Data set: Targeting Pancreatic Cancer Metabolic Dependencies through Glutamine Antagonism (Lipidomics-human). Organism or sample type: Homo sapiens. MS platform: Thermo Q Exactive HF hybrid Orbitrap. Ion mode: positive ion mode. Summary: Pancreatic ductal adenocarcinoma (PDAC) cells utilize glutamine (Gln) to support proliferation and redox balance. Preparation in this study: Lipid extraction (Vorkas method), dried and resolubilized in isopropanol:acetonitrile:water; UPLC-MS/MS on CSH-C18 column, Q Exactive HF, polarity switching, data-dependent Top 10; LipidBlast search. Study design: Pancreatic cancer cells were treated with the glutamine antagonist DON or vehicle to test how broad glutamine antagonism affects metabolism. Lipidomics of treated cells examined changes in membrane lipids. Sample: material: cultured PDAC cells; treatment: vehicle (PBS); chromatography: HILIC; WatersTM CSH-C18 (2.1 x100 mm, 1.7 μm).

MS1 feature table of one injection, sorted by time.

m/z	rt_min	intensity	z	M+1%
383.7338	3.19	4.0e4	-	-
366.1387	3.19	3.9e4	-	-
212.1393	3.22	1.4e5	-	-
208.0759	3.22	1.3e5	-	-
218.1023	3.22	8.7e4	-	-
167.1067	3.22	8.1e4	-	-
111.1171	3.22	5.4e4	-	-
169.1336	3.22	5.3e4	-	-
199.0536	3.22	5.2e4	-	-
202.0864	3.22	5.0e4	-	-
137.0809	3.22	4.9e4	-	-
265.1293	3.22	3.1e4	-	-
180.1019	3.24	1.5e5	-	-
265.1646	3.24	1.3e5	-	-
276.1226	3.24	1.3e5	-	-
208.0969	3.24	1.1e5	-	-
151.1231	3.24	1.0e5	-	-
160.0394	3.24	9.2e4	-	-
219.0765	3.24	8.9e4	-	-
121.4846	3.24	8.0e4	-	-
202.0499	3.24	7.1e4	-	-
257.1494	3.24	5.2e4	-	-
218.0960	3.24	5.1e4	-	-
219.1129	3.24	5.1e4	-	-
170.0814	3.24	5.1e4	-	-
213.1235	3.24	4.8e4	-	-
165.1388	3.24	4.7e4	-	-
107.0859	3.24	4.5e4	-	-
453.3423	3.24	4.4e4	-	-
183.1130	3.24	4.2e4	-	-
165.1137	3.24	4.0e4	-	-
205.1700	3.24	3.7e4	-	-
657.2337	3.24	3.5e4	-	-
229.1548	3.27	1.7e5	-	-
161.1286	3.27	1.6e5	-	-
180.0812	3.27	1.4e5	-	-
166.0976	3.27	1.4e5	-	-
173.1287	3.27	1.2e5	-	-
282.1370	3.27	1.2e5	-	-
387.7189	3.27	1.0e5	-	-
133.0861	3.27	9.1e4	-	-
272.1600	3.27	8.9e4	-	-
177.1122	3.27	8.9e4	-	-
212.0203	3.27	8.2e4	-	-
340.2590	3.27	8.2e4	-	-
128.0708	3.27	7.7e4	-	-
225.9990	3.27	7.5e4	-	-
143.0816	3.27	6.5e4	-	-
216.1595	3.27	6.4e4	-	-
184.0607	3.27	6.2e4	-	-
275.1421	3.27	5.7e4	-	-
185.0922	3.27	5.3e4	-	-
168.0656	3.27	5.1e4	-	-
126.0552	3.27	4.2e4	-	-
188.1394	3.27	4.1e4	-	-
209.1384	3.27	3.6e4	-	-
185.1286	3.27	3.5e4	-	-
154.0863	3.27	3.5e4	-	-
705.5896	3.27	3.2e4	-	-
185.1173	3.27	3.1e4	-	-
135.1169	3.27	3.0e4	-	-
198.1126	3.27	2.8e4	-	-
174.1490	3.29	1.7e5	-	-
198.1489	3.29	1.2e5	-	-
204.0867	3.29	1.0e5	-	-
195.1131	3.29	5.6e4	-	-
211.1192	3.29	5.5e4	-	-
196.0970	3.29	5.2e4	-	-
216.1342	3.29	5.0e4	-	-
156.1020	3.29	4.7e4	-	-
195.0880	3.29	4.1e4	-	-
274.0920	3.29	3.7e4	-	-
133.0795	3.29	3.1e4	-	-
93.0705	3.29	2.7e4	-	-
141.0911	3.29	2.7e4	-	-
169.0862	3.29	2.3e4	-	-
174.0915	3.32	9.3e4	-	-
186.1126	3.32	4.9e4	-	-
214.1551	3.32	4.6e4	-	-
151.0867	3.32	4.3e4	-	-
186.0762	3.32	4.0e4	-	-
181.0650	3.32	3.5e4	-	-
330.9869	3.32	3.0e4	-	-
316.2845	3.32	2.7e4	-	-
212.1499	3.34	8.7e4	-	-
212.0390	3.34	8.1e4	-	-
140.0819	3.34	2.3e4	-	-
222.0041	3.36	8.0e4	-	-
307.1147	3.36	6.0e4	-	-
150.0550	3.36	5.7e4	-	-
174.1127	3.36	4.6e4	-	-
218.1574	3.36	4.5e4	-	-
138.0550	3.36	3.5e4	-	-
215.9784	3.38	1.4e5	-	-
780.5513	3.38	2.9e4	-	-
369.3511	3.41	1.6e5	-	-
326.3776	3.41	9.4e4	-	-
212.0405	3.41	6.4e4	-	-
330.1906	3.41	5.8e4	-	-
124.0413	3.41	4.8e4	-	-
171.0766	3.41	4.5e4	-	-
75.1006	3.41	2.8e4	-	-
141.0509	3.43	3.6e4	-	-
136.0216	3.45	8.2e4	-	-
121.4841	3.45	5.3e4	-	-
197.0810	3.45	4.2e4	-	-
150.0914	3.45	2.7e4	-	-
763.5303	3.45	2.2e4	-	-
191.1109	3.45	2.1e4	-	-
188.1283	3.45	1.9e4	-	-
370.3545	3.47	4.3e4	-	-
196.0759	3.47	4.0e4	-	-
165.9825	3.47	3.1e4	-	-
89.0797	3.47	2.3e4	-	-
603.5334	3.47	2.1e4	-	-
267.1448	3.49	8.9e4	-	-
212.1511	3.49	7.0e4	-	-
225.0151	3.49	5.5e4	-	-
221.6715	3.49	3.2e4	-	-
134.0714	3.49	2.4e4	-	-
228.1341	3.49	2.1e4	-	-
201.1596	3.49	1.9e4	-	-
103.0870	3.51	4.8e4	-	-
154.0865	3.51	3.1e4	-	-
248.1698	3.51	2.8e4	-	-
248.0586	3.51	2.5e4	-	-
270.3152	3.53	1.5e5	-	-
190.0533	3.53	1.3e5	-	-
121.5051	3.53	3.2e4	-	-
486.0245	3.53	2.5e4	-	-
160.0540	3.53	2.3e4	-	-
221.1698	3.56	1.1e5	-	-
129.0660	3.56	6.4e4	-	-
160.0758	3.56	6.0e4	-	-
121.5274	3.56	4.5e4	-	-
360.3617	3.56	4.0e4	-	-
166.0652	3.56	4.0e4	-	-
124.0760	3.56	3.9e4	-	-
331.9560	3.56	3.7e4	-	-
194.0606	3.58	9.2e4	-	-
121.4614	3.58	2.1e4	-	-
222.0526	3.60	1.5e5	-	-
226.0837	3.60	4.5e4	-	-
154.0975	3.60	2.7e4	-	-
162.0584	3.62	9.0e4	-	-
208.1181	3.62	5.9e4	-	-
218.0812	3.62	5.4e4	-	-
169.0973	3.62	1.9e4	-	-
189.1235	3.64	4.7e4	-	-
228.1787	3.64	2.2e4	-	-
133.0762	3.64	2.0e4	-	-
83.0611	3.67	1.1e5	-	-
155.1543	3.67	5.8e4	-	-
121.5292	3.67	4.3e4	-	-
121.4850	3.67	4.3e4	-	-
77.7757	3.67	3.3e4	-	-
77.7870	3.67	2.6e4	-	-
155.1067	3.67	2.4e4	-	-
77.7411	3.67	2.3e4	-	-
126.0915	3.69	3.4e4	-	-
153.0659	3.75	5.5e4	-	-
170.0925	3.75	3.9e4	-	-
270.9415	3.75	3.9e4	-	-
302.3048	3.75	3.5e4	-	-
271.3186	3.75	2.9e4	-	-
272.9396	3.75	2.1e4	-	-
486.0318	3.75	1.9e4	-	-
146.0813	3.77	8.3e4	-	-
184.1697	3.77	3.1e4	-	-
183.0047	3.77	2.2e4	-	-
110.0604	3.79	6.6e4	-	-
183.9887	3.79	2.0e4	-	-
199.0754	3.84	1.2e5	-	-
137.0711	3.84	2.4e4	-	-
105.1108	3.84	2.1e4	-	-
332.9459	3.84	1.9e4	-	-
147.9838	3.86	3.4e4	-	-
147.0554	3.86	3.2e4	-	-
120.0559	3.90	7.1e4	-	-
333.3339	3.90	6.1e4	-	-
147.0588	3.90	2.3e4	-	-
158.0813	3.90	1.9e4	-	-
144.1021	3.93	4.6e4	-	-
181.1082	3.93	2.3e4	-	-
168.1232	3.95	4.9e4	-	-
206.1389	3.97	1.6e5	-	-
340.3932	3.97	1.4e5	-	-
355.0628	3.97	7.6e4	1	20
242.2840	3.97	2.5e4	-	-
223.0151	3.97	2.3e4	-	-
272.1852	3.97	2.2e4	-	-
180.1020	4.00	9.8e4	-	-
150.0585	4.02	2.4e4	-	-
178.0291	4.04	2.9e4	-	-
86.0607	4.07	1.6e5	-	-
121.4836	4.07	3.0e4	-	-
118.0688	4.07	2.8e4	-	-
88.0400	4.07	1.9e4	-	-
96.0450	4.09	1.0e5	-	-
116.0709	4.09	7.5e4	-	-
